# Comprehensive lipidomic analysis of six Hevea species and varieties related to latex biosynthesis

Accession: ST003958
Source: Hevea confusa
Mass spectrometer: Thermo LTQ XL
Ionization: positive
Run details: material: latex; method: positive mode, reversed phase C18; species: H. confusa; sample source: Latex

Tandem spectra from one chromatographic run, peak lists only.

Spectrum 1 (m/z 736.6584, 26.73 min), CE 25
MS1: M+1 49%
736.660; 100
149.095; 23
720.986; 20
462.917; 20
117.045; 18
314.122; 18
585.864; 16
423.016; 16
286.138; 16
213.975; 16
316.891; 15

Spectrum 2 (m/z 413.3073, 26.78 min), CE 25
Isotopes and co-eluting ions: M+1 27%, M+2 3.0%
143.016; 100
203.073; 69
115.021; 29
413.309; 22
161.027; 19
131.052; 4
293.239; 4
181.131; 4
106.113; 4
274.112; 3
206.187; 3
138.103; 3
310.146; 3

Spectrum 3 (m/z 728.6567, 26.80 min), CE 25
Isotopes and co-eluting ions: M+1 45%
403.223; 100
154.144; 90
180.796; 89
513.916; 87
690.708; 84
356.408; 83
470.509; 81

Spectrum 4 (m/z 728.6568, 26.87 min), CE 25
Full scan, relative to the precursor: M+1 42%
431.423; 100
617.947; 78
134.942; 77
379.410; 76
109.953; 71
114.027; 69
287.733; 67

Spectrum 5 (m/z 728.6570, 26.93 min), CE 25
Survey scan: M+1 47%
298.915; 100
253.320; 97
217.976; 96
142.829; 93
629.744; 88
389.372; 88
142.837; 87
141.022; 86

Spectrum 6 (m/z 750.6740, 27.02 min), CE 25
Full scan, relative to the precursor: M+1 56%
750.680; 100
117.950; 15
605.894; 14
412.698; 14
104.093; 13
472.130; 13
336.017; 13
373.341; 12
171.953; 12
438.151; 12
334.724; 12
391.736; 11

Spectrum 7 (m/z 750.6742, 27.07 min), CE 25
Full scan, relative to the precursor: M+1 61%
750.682; 100
299.879; 16
687.242; 12
102.911; 12
688.648; 12
471.933; 11

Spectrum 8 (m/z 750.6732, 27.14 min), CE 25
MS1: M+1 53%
636.417; 100
127.924; 92
647.427; 87
124.922; 80
574.582; 75
609.422; 74
272.275; 72

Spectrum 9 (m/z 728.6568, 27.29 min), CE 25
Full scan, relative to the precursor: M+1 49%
323.280; 100
116.877; 91
513.087; 85
109.088; 82
129.016; 80
206.168; 78
359.130; 73

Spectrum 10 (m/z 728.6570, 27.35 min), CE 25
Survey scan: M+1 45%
676.220; 100
519.842; 94
679.950; 91
411.716; 87
246.926; 85
376.391; 80
560.490; 79
577.954; 79
475.239; 77
218.929; 76
388.827; 71
138.042; 70

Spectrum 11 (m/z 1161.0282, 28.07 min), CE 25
109.100; 100
149.132; 97
1129.914; 93
135.117; 70
872.968; 65
123.117; 62
177.161; 61
107.085; 61
175.145; 59
1044.843; 56
121.100; 55
1059.600; 53
894.250; 53
971.379; 52
755.207; 48
243.059; 47
200.119; 46
240.171; 44
569.153; 44
1145.622; 44
297.162; 42

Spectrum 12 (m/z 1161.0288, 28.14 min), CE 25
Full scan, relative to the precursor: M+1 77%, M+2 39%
1129.906; 100
862.593; 68
290.301; 61
142.946; 59
301.847; 56
169.966; 51
284.935; 51
578.162; 47
184.060; 47
296.300; 46
858.394; 45

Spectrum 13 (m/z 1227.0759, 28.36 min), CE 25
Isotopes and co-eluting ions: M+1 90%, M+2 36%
149.131; 100
1129.883; 72
107.084; 69
652.557; 53
121.101; 45
776.914; 43
217.196; 42
430.745; 41
591.326; 38
139.123; 37
237.790; 37
180.971; 37
150.096; 36
382.877; 35

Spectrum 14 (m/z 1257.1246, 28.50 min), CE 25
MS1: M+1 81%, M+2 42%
1129.771; 100
1054.026; 96
297.223; 84
1094.161; 82
265.258; 76
974.030; 75
418.180; 74
1178.577; 71
113.075; 71
571.960; 69
303.281; 68
375.791; 64
134.006; 64
376.853; 61
213.886; 61

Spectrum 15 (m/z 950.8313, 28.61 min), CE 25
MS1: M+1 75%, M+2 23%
153.089; 100
373.273; 78
123.116; 70
149.132; 69
205.119; 55
556.924; 49
236.898; 46
121.101; 44
250.003; 43
290.738; 40
601.206; 40
571.895; 38

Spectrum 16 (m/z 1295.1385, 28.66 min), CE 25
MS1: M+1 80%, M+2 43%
109.100; 100
121.100; 80
149.131; 72
1129.859; 68
135.117; 63
945.908; 54
1106.615; 46
1193.057; 46
118.847; 46
554.359; 38
131.860; 37
455.915; 37
163.157; 36
163.153; 36
101.013; 36
1197.469; 35

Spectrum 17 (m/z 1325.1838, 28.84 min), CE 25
1129.895; 100
1106.655; 67
937.112; 57
1303.260; 54
445.687; 52
1068.514; 52
677.111; 51
667.593; 49
979.845; 49
471.022; 45
127.941; 45
200.895; 45
338.945; 45
573.816; 44
145.959; 44
685.824; 43
121.840; 42
213.851; 41

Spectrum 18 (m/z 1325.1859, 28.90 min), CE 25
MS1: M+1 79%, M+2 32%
198.026; 100
1294.631; 89
459.215; 86
205.757; 81
1314.139; 79
1107.533; 77
1107.403; 77
288.136; 76
145.938; 76

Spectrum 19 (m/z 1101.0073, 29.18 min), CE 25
277.794; 100
1094.309; 92
269.788; 90
828.764; 84
615.496; 80
696.506; 79
440.729; 77
606.657; 75
288.331; 75
792.132; 72

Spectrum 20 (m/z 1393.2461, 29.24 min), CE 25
1129.933; 100
852.205; 72
1106.678; 67
804.974; 65
660.170; 59
246.035; 56
1133.124; 54
675.805; 53
342.930; 52
469.787; 52
111.086; 51
321.981; 47
360.810; 47
191.007; 46

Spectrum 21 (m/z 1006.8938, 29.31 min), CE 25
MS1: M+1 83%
987.263; 100
988.277; 43
410.105; 24
141.055; 19
781.519; 19
954.127; 19
386.158; 18
241.001; 18
888.903; 17
120.048; 17
160.063; 17
127.974; 16

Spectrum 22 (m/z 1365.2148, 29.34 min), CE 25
149.132; 100
163.146; 96
501.774; 85
968.990; 79
163.020; 69
793.630; 67
194.107; 66
522.254; 66
282.912; 65
422.937; 64
211.809; 64
1037.127; 63
161.183; 63
467.036; 63
1223.747; 63
109.874; 62
1171.406; 62
280.971; 60

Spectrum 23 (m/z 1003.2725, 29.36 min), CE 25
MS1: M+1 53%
985.258; 100
409.103; 39
121.028; 31
986.284; 9
469.171; 5
814.104; 5
756.992; 5
213.769; 5
822.571; 5
173.144; 5
246.773; 5
108.951; 5
104.865; 5
421.727; 5
463.180; 5

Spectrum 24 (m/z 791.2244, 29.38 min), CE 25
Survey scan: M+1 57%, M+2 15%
121.028; 100
791.223; 97
213.054; 50
789.210; 36
697.176; 14
671.207; 8
713.855; 7
204.011; 6
329.650; 5
646.226; 5
522.490; 5

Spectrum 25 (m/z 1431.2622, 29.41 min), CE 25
1129.906; 100
121.100; 98
109.101; 96
149.131; 94
135.117; 83
123.116; 79
1146.587; 79
798.648; 64
137.131; 63
1384.999; 63
163.145; 61
295.297; 58
221.763; 57
299.918; 57
1018.233; 55
469.866; 53
312.913; 51
131.866; 50
442.652; 46

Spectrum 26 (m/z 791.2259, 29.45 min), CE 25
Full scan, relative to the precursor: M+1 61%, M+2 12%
121.028; 100
791.222; 72
213.054; 39
789.208; 25
697.185; 14
698.183; 6
376.359; 4
746.828; 4
287.963; 4
287.948; 4

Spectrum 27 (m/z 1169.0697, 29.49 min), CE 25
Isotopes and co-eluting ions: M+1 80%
1129.909; 100
149.131; 99
109.101; 96
121.100; 74
107.084; 49
137.131; 49
826.616; 42
397.426; 41
1125.473; 41
424.731; 37
721.497; 37
429.181; 37
362.758; 36
960.517; 36
374.696; 36
368.367; 35
320.307; 35
410.113; 34
374.734; 34
366.001; 34
261.228; 33
179.109; 32

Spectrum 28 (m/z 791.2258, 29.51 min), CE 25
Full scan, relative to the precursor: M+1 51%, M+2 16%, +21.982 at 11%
121.028; 100
791.223; 73
213.054; 41
789.204; 25
697.185; 11
584.904; 5
214.057; 5
141.897; 4
527.128; 4
596.219; 4
113.069; 4
519.489; 4
105.096; 3

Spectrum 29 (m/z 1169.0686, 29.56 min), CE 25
109.100; 100
123.117; 87
121.101; 82
135.117; 78
149.132; 78
163.148; 56
646.593; 47
648.690; 45
599.985; 43
976.888; 41
722.921; 40
512.050; 38
582.667; 36
380.885; 33
144.909; 31

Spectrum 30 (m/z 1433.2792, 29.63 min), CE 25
1129.895; 100
1106.659; 56
109.100; 48
467.057; 45
194.828; 42
181.822; 40
121.101; 40
721.657; 40
1021.526; 39
938.213; 39
286.762; 39
1213.546; 38
492.163; 38
319.197; 36
1393.251; 35

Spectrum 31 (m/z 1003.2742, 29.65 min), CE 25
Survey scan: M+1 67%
985.258; 100
121.028; 29
469.160; 24
409.105; 23
686.990; 4
806.234; 4
694.899; 4
434.677; 4
312.983; 4
182.135; 4
186.978; 3
387.792; 3

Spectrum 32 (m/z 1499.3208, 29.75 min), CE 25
1129.891; 100
1106.639; 89
811.640; 79
660.825; 75
100.075; 59
113.110; 51

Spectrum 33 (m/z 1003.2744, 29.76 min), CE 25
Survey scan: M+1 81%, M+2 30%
985.259; 100
409.104; 45
121.028; 37
469.159; 9
986.285; 7
558.951; 6
752.219; 6
978.270; 6
515.355; 6
824.073; 6
538.560; 5
435.317; 5
715.148; 5
483.244; 5
473.702; 5
701.902; 5
590.421; 5
385.329; 4
580.100; 4
302.372; 4
187.192; 4
196.982; 4

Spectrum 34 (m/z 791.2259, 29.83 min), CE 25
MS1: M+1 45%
121.028; 100
791.222; 83
213.053; 41
789.204; 21
697.177; 14
409.101; 8
261.030; 7
516.531; 6
412.999; 6
307.375; 5
197.156; 5
444.172; 5
437.999; 5

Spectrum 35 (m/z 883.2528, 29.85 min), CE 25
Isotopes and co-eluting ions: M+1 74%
121.028; 100
213.054; 89
883.249; 82
697.179; 35
698.180; 17
738.591; 10
769.174; 9
856.350; 8
198.226; 8
306.023; 8
641.139; 8
208.020; 8
139.867; 7
251.234; 7
288.798; 7
182.018; 7
138.139; 7
829.346; 7

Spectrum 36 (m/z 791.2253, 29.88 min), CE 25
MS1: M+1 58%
121.028; 100
791.224; 76
213.054; 45
789.213; 22
697.176; 11
214.060; 7
223.956; 6
415.780; 6
542.747; 6
759.252; 6
424.692; 5
248.121; 5
612.109; 5
306.962; 5
712.957; 5
223.182; 5
396.246; 5
264.326; 5
223.831; 4
710.437; 4

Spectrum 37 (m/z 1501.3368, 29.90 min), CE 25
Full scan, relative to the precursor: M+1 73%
1129.875; 100
608.106; 67
546.480; 66
109.742; 64
340.864; 63
1119.511; 60
1002.801; 59
545.725; 58
541.497; 58
187.856; 56
181.292; 55
566.148; 55
360.013; 55
308.101; 54
441.189; 54
166.778; 53
254.651; 52
216.481; 52
378.961; 51
121.924; 49
759.243; 49
120.124; 49

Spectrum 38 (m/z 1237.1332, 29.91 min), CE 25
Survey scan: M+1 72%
1129.924; 100
451.710; 64
684.362; 59
978.593; 55
112.876; 53
389.779; 53
339.908; 53
556.125; 52
315.071; 51
124.910; 44

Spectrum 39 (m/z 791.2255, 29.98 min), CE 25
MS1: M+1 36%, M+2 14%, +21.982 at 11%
791.224; 100
121.028; 96
213.053; 48
789.210; 26
697.177; 18
197.060; 7
135.098; 7
239.126; 6
728.829; 6
564.380; 6
140.913; 6
179.162; 6

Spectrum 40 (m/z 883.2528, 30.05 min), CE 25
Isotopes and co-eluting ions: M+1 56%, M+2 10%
883.251; 100
121.028; 99
213.054; 84
697.183; 33
789.201; 12
502.041; 9
330.116; 9
585.799; 8
138.836; 8
188.783; 8
609.240; 8
771.558; 8
748.809; 8

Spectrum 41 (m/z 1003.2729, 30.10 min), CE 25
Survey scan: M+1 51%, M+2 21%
985.258; 100
409.105; 33
121.028; 32
469.161; 21
986.283; 7
252.920; 6
174.154; 5
974.570; 5
145.987; 5
154.946; 4
402.792; 4
418.892; 4
354.724; 4

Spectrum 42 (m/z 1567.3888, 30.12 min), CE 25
107.284; 100
136.968; 95
1162.370; 91
663.069; 88
1389.739; 86
135.941; 86
160.587; 86
1295.542; 85
789.946; 85
1332.909; 85
266.069; 82
107.268; 82
386.946; 81
526.079; 80
786.311; 79
562.416; 79
105.662; 78
1404.983; 76
102.604; 76
163.210; 75
112.282; 71
165.019; 70

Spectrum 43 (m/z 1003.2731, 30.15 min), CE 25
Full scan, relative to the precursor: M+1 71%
985.262; 100
121.028; 32
409.106; 29
469.162; 12
986.243; 6
427.120; 6
697.227; 5
149.106; 5
516.852; 5
809.815; 5
507.046; 5
735.276; 4
273.713; 4
717.758; 4
381.885; 4
213.164; 4
200.020; 4

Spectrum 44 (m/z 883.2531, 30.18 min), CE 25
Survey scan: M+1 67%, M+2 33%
213.054; 100
883.247; 96
121.028; 95
697.179; 36
789.212; 11
306.906; 10
775.577; 10
790.248; 9
108.011; 9
602.871; 9
455.423; 9
580.843; 9
189.105; 9
162.083; 9
397.943; 9
320.911; 8
372.771; 8
577.607; 8
438.685; 8
426.859; 8
128.942; 8
230.828; 7

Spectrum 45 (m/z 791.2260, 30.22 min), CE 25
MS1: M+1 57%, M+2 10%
121.028; 100
791.223; 87
213.054; 44
789.204; 22
697.180; 11
409.103; 8
284.785; 6
153.954; 6
196.956; 5
209.906; 5
535.379; 5
403.687; 5
149.860; 5
103.077; 4

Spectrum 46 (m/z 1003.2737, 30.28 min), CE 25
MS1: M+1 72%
985.262; 100
409.105; 44
121.028; 29
976.921; 8
1001.347; 6
469.160; 6
187.961; 5
868.732; 5
289.086; 5
419.114; 5
304.143; 5
105.080; 4

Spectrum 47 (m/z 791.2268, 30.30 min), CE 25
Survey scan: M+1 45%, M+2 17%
121.028; 100
791.224; 79
213.054; 43
789.209; 24
697.180; 15
197.059; 10
409.100; 7
628.339; 5
292.133; 5
343.681; 5
308.272; 5
567.656; 5
697.035; 5
570.408; 5
658.799; 5
430.908; 5
152.934; 4

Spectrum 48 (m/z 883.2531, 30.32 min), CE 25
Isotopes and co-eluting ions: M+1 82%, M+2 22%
121.028; 100
883.254; 100
213.054; 92
697.182; 35
698.179; 17
606.927; 11
196.767; 10
490.375; 10
493.550; 9
474.001; 9
323.763; 9
105.937; 8
573.256; 8
222.812; 8

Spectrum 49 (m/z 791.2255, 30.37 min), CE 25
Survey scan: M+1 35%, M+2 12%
121.028; 100
791.223; 93
213.054; 45
789.210; 27
697.186; 19
409.106; 7
467.863; 6
208.987; 6
223.250; 6
120.963; 6
386.740; 5
513.511; 5
238.115; 5
132.889; 5
185.978; 5
115.020; 5
111.085; 4

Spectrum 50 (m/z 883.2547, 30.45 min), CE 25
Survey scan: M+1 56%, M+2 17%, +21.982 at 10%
883.249; 100
213.054; 90
121.028; 88
697.182; 29
422.330; 12
183.093; 11
344.264; 11
549.973; 10
261.877; 9
342.355; 9
303.965; 7

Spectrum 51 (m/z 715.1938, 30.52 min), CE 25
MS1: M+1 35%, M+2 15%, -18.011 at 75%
697.185; 100
121.028; 88
698.184; 10
238.271; 9
302.957; 8
403.353; 8
119.109; 8
263.793; 7
247.025; 7
384.451; 7
214.983; 7
277.220; 7
210.218; 7
296.731; 6

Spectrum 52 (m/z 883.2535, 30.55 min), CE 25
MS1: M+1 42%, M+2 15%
883.248; 100
121.028; 66
213.053; 62
697.185; 35
698.190; 15
544.543; 11
688.403; 11
283.009; 10
763.798; 9
281.920; 9
741.450; 9
629.553; 9
303.970; 8
697.961; 8
600.472; 8
254.723; 8
714.080; 8

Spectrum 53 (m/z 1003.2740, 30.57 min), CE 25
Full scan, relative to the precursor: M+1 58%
985.261; 100
409.105; 36
121.028; 30
469.164; 17
282.168; 8
232.041; 8
214.920; 7
608.200; 7
556.740; 7
163.847; 6
818.053; 6

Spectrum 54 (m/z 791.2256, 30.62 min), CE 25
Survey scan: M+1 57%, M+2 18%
121.028; 100
791.223; 72
213.054; 33
789.204; 15
697.185; 14
197.060; 8
130.113; 7
449.077; 7
773.228; 6
465.023; 6
752.200; 6
227.773; 6
667.055; 6
755.072; 6
733.686; 5

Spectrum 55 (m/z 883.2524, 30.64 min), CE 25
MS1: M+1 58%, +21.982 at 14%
883.247; 100
121.028; 78
213.054; 68
697.185; 27
176.797; 14
789.207; 14
393.158; 13
312.381; 13
582.014; 12
213.014; 12
240.979; 12
447.476; 11
103.895; 9

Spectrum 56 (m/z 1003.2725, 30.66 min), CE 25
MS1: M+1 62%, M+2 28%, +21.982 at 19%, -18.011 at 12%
985.263; 100
409.105; 39
121.028; 24
469.171; 11
554.856; 9
767.250; 9
181.930; 9
189.116; 8
576.299; 8
579.964; 8
549.793; 8
221.870; 8
545.688; 7

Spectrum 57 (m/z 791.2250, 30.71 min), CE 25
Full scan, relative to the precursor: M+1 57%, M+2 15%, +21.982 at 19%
121.028; 100
791.225; 80
213.054; 39
789.215; 16
697.188; 14
433.368; 11
600.725; 9
309.143; 9
580.077; 8
586.355; 8
434.048; 8
589.351; 8
539.518; 8
195.968; 8
507.169; 7
696.310; 7
199.875; 7

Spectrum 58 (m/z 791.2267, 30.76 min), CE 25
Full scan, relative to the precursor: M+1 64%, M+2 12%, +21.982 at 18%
791.226; 100
121.028; 91
213.054; 47
789.204; 29
231.972; 11
719.188; 10
185.843; 10
593.176; 10
395.290; 9
280.890; 9
223.979; 9
221.042; 9
243.930; 9
142.942; 8

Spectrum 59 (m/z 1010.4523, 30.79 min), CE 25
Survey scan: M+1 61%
331.190; 100
373.270; 95
498.089; 95
181.042; 88
570.170; 87
231.821; 84
293.322; 81
798.674; 80
910.536; 75
587.327; 74
652.129; 74
198.950; 72

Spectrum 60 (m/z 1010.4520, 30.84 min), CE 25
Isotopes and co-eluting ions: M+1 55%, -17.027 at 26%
359.179; 100
966.213; 98
520.941; 98
331.187; 98
108.860; 94
126.117; 93
628.924; 92
894.660; 90
327.000; 88
393.484; 83
287.783; 82
961.278; 81
506.685; 80

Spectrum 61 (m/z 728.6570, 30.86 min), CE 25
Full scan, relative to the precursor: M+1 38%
358.698; 100
385.036; 98
475.722; 90
107.051; 83
183.069; 82

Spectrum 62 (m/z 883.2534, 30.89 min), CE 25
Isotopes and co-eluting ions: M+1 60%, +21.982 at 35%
121.028; 100
883.252; 86
213.053; 86
697.183; 57
734.515; 31
714.121; 29
377.375; 27
455.217; 27
652.536; 26
272.033; 26
663.500; 25
330.289; 25
518.702; 24
552.595; 24
268.279; 23
125.075; 23
311.923; 22
293.831; 22
226.753; 22
148.131; 21
161.844; 19

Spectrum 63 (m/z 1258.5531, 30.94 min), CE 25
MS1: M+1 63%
1129.891; 100
1106.670; 66
572.262; 57
555.059; 57
214.170; 52
237.970; 51
565.678; 50
1082.020; 50
118.150; 48
707.897; 47
708.389; 47
229.813; 47
117.078; 46
192.025; 45
1039.255; 45
310.700; 44

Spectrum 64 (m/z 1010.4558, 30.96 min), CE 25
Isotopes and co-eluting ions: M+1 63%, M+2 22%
125.003; 100
815.650; 97
300.992; 96
325.365; 94
312.127; 93
893.684; 91
223.892; 90
684.061; 88
116.862; 75
414.127; 74

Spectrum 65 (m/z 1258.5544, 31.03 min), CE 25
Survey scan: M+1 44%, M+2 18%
1129.857; 100
1106.644; 73
151.845; 72
676.907; 66
578.880; 64
530.111; 62
671.449; 61
150.892; 59
788.038; 56
621.208; 56
109.984; 54
276.990; 54
945.635; 52
374.981; 50
510.826; 50
657.892; 50
134.086; 46

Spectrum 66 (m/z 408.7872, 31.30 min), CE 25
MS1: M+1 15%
378.848; 100
154.185; 75
109.908; 74
313.318; 64
